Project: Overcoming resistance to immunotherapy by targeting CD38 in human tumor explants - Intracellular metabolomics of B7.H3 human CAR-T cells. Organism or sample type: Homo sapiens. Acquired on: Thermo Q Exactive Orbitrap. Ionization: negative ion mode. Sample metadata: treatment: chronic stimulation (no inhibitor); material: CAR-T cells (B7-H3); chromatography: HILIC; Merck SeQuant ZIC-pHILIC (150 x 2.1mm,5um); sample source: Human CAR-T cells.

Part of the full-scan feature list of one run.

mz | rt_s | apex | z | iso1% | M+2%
147.067 | 176 | 2.7e5 | - | - | -
177.078 | 176 | 2.6e5 | - | - | -
187.062 | 176 | 2.5e5 | - | - | -
189.078 | 176 | 2.2e5 | - | - | -
186.078 | 176 | 2.1e5 | - | - | -
136.040 | 176 | 1.8e5 | - | - | -
82.030 | 176 | 1.7e5 | - | - | -
164.035 | 176 | 1.7e5 | - | - | -
228.088 | 176 | 1.5e5 | - | - | -
144.056 | 176 | 1.4e5 | - | - | -
116.035 | 177 | 1.3e6 | - | - | -
87.008 | 177 | 1.1e6 | - | - | -
123.902 | 177 | 4.1e5 | - | - | -
89.024 | 177 | 3.3e5 | - | - | -
225.040 | 177 | 2.7e5 | - | - | -
155.046 | 177 | 2.5e5 | - | - | -
238.035 | 177 | 2.0e5 | - | - | -
210.060 | 178 | 3.0e5 | 1 | 20 | -
195.029 | 178 | 2.2e5 | - | - | -
241.035 | 178 | 1.9e5 | - | - | -
125.900 | 178 | 1.5e5 | - | - | -
229.035 | 178 | 1.4e5 | - | - | -
223.072 | 180 | 2.7e5 | - | - | -
364.078 | 180 | 1.8e5 | - | - | -
265.130 | 181 | 2.0e5 | - | - | -
213.040 | 181 | 1.7e5 | - | - | -
178.050 | 182 | 8.7e5 | 1 | 9 | -
172.025 | 182 | 3.9e5 | - | - | -
186.040 | 182 | 2.8e5 | - | - | -
197.009 | 182 | 2.4e5 | - | - | -
211.024 | 182 | 2.2e5 | - | - | -
297.025 | 182 | 2.1e5 | - | - | -
199.072 | 182 | 1.8e5 | - | - | -
132.056 | 183 | 1.3e6 | - | - | -
145.052 | 183 | 9.6e5 | - | - | -
121.052 | 183 | 7.9e5 | - | - | -
163.062 | 183 | 7.3e5 | - | - | -
148.051 | 183 | 6.6e5 | - | - | -
118.041 | 183 | 4.1e5 | - | - | -
108.020 | 183 | 3.4e5 | - | - | -
202.073 | 183 | 2.9e5 | - | - | -
166.061 | 183 | 2.7e5 | - | - | -
300.146 | 183 | 2.4e5 | - | - | -
173.083 | 183 | 2.3e5 | - | - | -
216.088 | 183 | 2.2e5 | - | - | -
146.072 | 183 | 1.7e5 | - | - | -
152.046 | 183 | 1.5e5 | - | - | -
288.054 | 184 | 1.4e5 | - | - | -
236.067 | 187 | 2.5e5 | - | - | -
179.046 | 188 | 9.8e5 | 1 | 8 | -
142.051 | 188 | 2.2e5 | - | - | -
279.062 | 188 | 1.6e5 | - | - | -
139.051 | 189 | 8.0e5 | 1 | 8 | -
205.035 | 189 | 4.2e5 | - | - | -
253.046 | 190 | 9.3e5 | - | - | -
198.040 | 190 | 7.4e5 | 1 | 9 | -
256.046 | 190 | 5.5e5 | - | - | -
181.025 | 190 | 3.8e5 | - | - | -
161.045 | 191 | 4.7e5 | - | - | -
176.020 | 191 | 2.5e5 | - | - | -
251.067 | 191 | 2.0e5 | - | - | -
249.051 | 191 | 1.5e5 | - | - | -
375.030 | 192 | 2.3e5 | - | - | -
132.056 | 194 | 5.8e5 | - | - | -
214.035 | 194 | 4.4e5 | - | - | -
175.062 | 194 | 3.3e5 | - | - | -
285.025 | 194 | 2.4e5 | - | - | -
186.078 | 194 | 2.3e5 | - | - | -
307.057 | 194 | 1.5e5 | - | - | -
132.868 | 194 | 1.5e5 | - | - | -
199.024 | 195 | 4.1e5 | - | - | -
154.051 | 195 | 3.6e5 | - | - | -
176.038 | 196 | 1.6e5 | - | - | -
584.123 | 196 | 1.4e5 | - | - | -
165.030 | 197 | 4.9e5 | - | - | -
337.115 | 197 | 2.4e5 | - | - | -
403.051 | 197 | 1.4e5 | - | - | -
168.066 | 198 | 4.7e5 | - | - | -
138.056 | 198 | 1.6e5 | - | - | -
280.902 | 198 | 1.5e5 | - | - | -
212.056 | 199 | 8.4e5 | 1 | 11 | -
223.024 | 201 | 4.4e5 | - | - | -
171.029 | 201 | 2.1e5 | - | - | -
170.045 | 201 | 2.1e5 | - | - | -
327.083 | 201 | 1.7e5 | - | - | -
257.030 | 202 | 8.5e5 | 1 | 11 | -
182.045 | 202 | 5.9e5 | - | - | -
226.035 | 202 | 5.5e5 | 1 | 11 | -
217.028 | 202 | 3.3e5 | - | - | -
185.056 | 202 | 3.1e5 | - | - | -
197.056 | 202 | 2.8e5 | - | - | -
170.009 | 202 | 2.2e5 | - | - | -
180.030 | 203 | 1.5e5 | - | - | -
166.998 | 204 | 1.3e6 | 1 | 9 | 22
119.035 | 204 | 2.3e5 | - | - | -
260.040 | 204 | 2.3e5 | - | - | -
275.040 | 204 | 1.4e5 | - | - | -
135.030 | 205 | 9.5e5 | - | - | -
117.019 | 205 | 7.0e5 | - | - | -
161.009 | 205 | 4.5e5 | - | - | -
217.035 | 205 | 4.2e5 | - | - | -
168.030 | 205 | 3.9e5 | - | - | -
207.041 | 205 | 2.5e5 | - | - | -
89.024 | 206 | 7.2e5 | - | - | -
270.072 | 206 | 2.4e5 | - | - | -
238.072 | 206 | 1.5e5 | - | - | -
232.924 | 208 | 4.5e5 | - | - | -
194.056 | 208 | 2.0e5 | - | - | -
124.991 | 209 | 5.8e5 | - | - | -
254.078 | 210 | 3.0e5 | - | - | -
355.067 | 210 | 1.9e5 | - | - | -
139.076 | 211 | 2.2e5 | - | - | -
131.036 | 212 | 1.5e6 | - | - | -
171.067 | 212 | 1.4e6 | - | - | -
118.041 | 212 | 1.3e6 | - | - | -
157.052 | 212 | 1.2e6 | - | - | -
148.051 | 212 | 1.1e6 | - | - | -
133.052 | 212 | 1.0e6 | - | - | -
130.041 | 212 | 9.8e5 | - | - | -
87.045 | 212 | 9.3e5 | - | - | -
163.062 | 212 | 9.1e5 | - | - | -
159.067 | 212 | 8.9e5 | - | - | -
134.036 | 212 | 7.9e5 | - | - | -
120.056 | 212 | 7.8e5 | - | - | -
175.062 | 212 | 7.3e5 | - | - | -
186.078 | 212 | 6.5e5 | - | - | -
147.067 | 212 | 6.2e5 | - | - | -
162.067 | 212 | 5.9e5 | - | - | -
119.025 | 212 | 5.6e5 | - | - | -
189.078 | 212 | 5.5e5 | - | - | -
150.067 | 212 | 5.4e5 | - | - | -
200.094 | 212 | 5.3e5 | - | - | -
198.078 | 212 | 5.1e5 | - | - | -
172.062 | 212 | 4.6e5 | - | - | -
202.073 | 212 | 4.2e5 | - | - | -
187.062 | 212 | 4.1e5 | - | - | -
160.051 | 212 | 4.0e5 | - | - | -
214.073 | 212 | 3.9e5 | - | - | -
173.083 | 212 | 3.9e5 | - | - | -
216.088 | 212 | 3.9e5 | - | - | -
146.072 | 212 | 3.8e5 | - | - | -
144.056 | 212 | 3.7e5 | - | - | -
201.078 | 212 | 3.6e5 | - | - | -
177.078 | 212 | 3.4e5 | - | - | -
210.078 | 212 | 3.3e5 | - | - | -
228.089 | 212 | 3.2e5 | - | - | -
173.047 | 212 | 3.1e5 | - | - | -
225.088 | 212 | 3.1e5 | - | - | -
185.082 | 212 | 3.0e5 | - | - | -
108.020 | 212 | 2.9e5 | - | - | -
146.036 | 212 | 2.8e5 | - | - | -
203.093 | 212 | 2.8e5 | - | - | -
208.072 | 212 | 2.7e5 | - | - | -
196.062 | 212 | 2.7e5 | - | - | -
212.094 | 212 | 2.6e5 | - | - | -
116.025 | 212 | 2.6e5 | - | - | -
255.099 | 212 | 2.6e5 | - | - | -
174.067 | 212 | 2.5e5 | - | - | -
158.047 | 212 | 2.5e5 | - | - | -
241.083 | 212 | 2.5e5 | - | - | -
335.099 | 212 | 2.4e5 | - | - | -
237.088 | 212 | 2.2e5 | - | - | -
213.089 | 212 | 1.9e5 | - | - | -
188.056 | 212 | 1.5e5 | - | - | -
267.099 | 212 | 1.4e5 | - | - | -
200.056 | 213 | 4.2e5 | - | - | -
284.041 | 215 | 5.9e5 | 1 | 12 | -
283.056 | 216 | 4.7e5 | 1 | 14 | -
270.061 | 217 | 1.7e5 | - | - | -
111.056 | 218 | 4.8e5 | - | - | -
203.019 | 218 | 4.4e5 | - | - | -
125.072 | 218 | 3.4e5 | - | - | -
299.040 | 218 | 3.0e5 | - | - | -
325.020 | 218 | 2.5e5 | - | - | -
420.991 | 218 | 2.5e5 | - | - | -
313.056 | 218 | 2.4e5 | - | - | -
211.035 | 218 | 1.5e5 | - | - | -
243.050 | 219 | 8.6e5 | 1 | 12 | -
350.051 | 219 | 4.3e5 | 1 | 19 | -
126.019 | 219 | 3.9e5 | - | - | -
157.014 | 219 | 1.5e5 | - | - | -
189.040 | 220 | 1.7e5 | - | - | -
393.023 | 222 | 1.5e5 | - | - | -
225.051 | 223 | 6.3e5 | - | - | -
124.004 | 224 | 4.2e5 | - | - | -
315.045 | 224 | 3.4e5 | - | - | -
336.083 | 225 | 1.9e5 | - | - | -
194.049 | 226 | 6.4e5 | - | - | -
115.003 | 226 | 6.2e5 | - | - | -
230.038 | 226 | 4.7e5 | - | - | -
359.043 | 226 | 2.7e5 | - | - | -
183.041 | 226 | 2.0e5 | - | - | -
221.030 | 227 | 3.9e5 | - | - | -
247.045 | 227 | 3.9e5 | - | - | -
83.014 | 227 | 2.3e5 | - | - | -
251.912 | 227 | 2.1e5 | - | - | -
73.029 | 229 | 7.3e5 | - | - | -
124.004 | 229 | 5.8e5 | - | - | -
133.991 | 229 | 5.6e5 | - | - | -
87.008 | 230 | 4.4e5 | - | - | -
